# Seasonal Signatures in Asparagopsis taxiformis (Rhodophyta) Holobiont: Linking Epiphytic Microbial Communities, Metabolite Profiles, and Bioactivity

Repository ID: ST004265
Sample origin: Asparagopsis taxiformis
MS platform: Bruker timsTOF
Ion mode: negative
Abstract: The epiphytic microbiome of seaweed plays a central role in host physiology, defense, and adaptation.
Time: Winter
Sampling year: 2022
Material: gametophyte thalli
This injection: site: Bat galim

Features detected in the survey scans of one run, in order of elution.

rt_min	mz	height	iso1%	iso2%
6.19	670.6253	5.9e3	-	-
6.19	296.7605	5.6e3	-	-
6.19	560.6039	5.4e3	-	-
6.19	684.5958	5.1e3	-	-
6.19	682.5975	4.7e3	-	-
6.19	590.6327	4.0e3	-	-
6.19	234.9073	4.0e3	-	-
6.19	686.5919	4.0e3	-	-
6.19	572.5841	3.6e3	-	-
6.19	358.8419	3.5e3	-	-
6.19	666.6286	3.2e3	-	-
6.19	574.5808	2.9e3	-	-
6.19	758.5204	2.8e3	-	-
6.19	650.5664	2.5e3	-	-
6.19	672.5181	2.5e3	-	-
6.19	680.5990	2.3e3	-	-
6.19	338.7698	2.2e3	-	-
6.19	586.6395	2.2e3	-	-
6.19	674.5174	2.0e3	-	-
6.19	572.6207	1.7e3	-	-
6.19	340.7680	1.7e3	-	-
6.19	463.1524	1.6e3	-	-
6.19	580.7481	1.3e3	-	-
6.19	660.6553	1.3e3	-	-
6.22	622.4878	8.2e3	-	-
6.22	436.7705	7.9e3	-	-
6.22	616.4928	7.7e3	-	-
6.22	724.5485	7.2e3	-	-
6.22	650.6153	6.3e3	-	-
6.22	652.6137	5.8e3	-	-
6.22	376.7491	5.7e3	-	-
6.22	382.7427	5.6e3	-	-
6.22	242.8302	5.4e3	-	-
6.22	770.4375	4.7e3	-	-
6.22	206.1546	4.6e3	-	-
6.22	246.8262	4.4e3	-	-
6.22	141.0169	4.3e3	-	-
6.22	598.6019	4.1e3	-	-
6.22	313.1573	3.9e3	-	-
6.22	362.7338	3.9e3	-	-
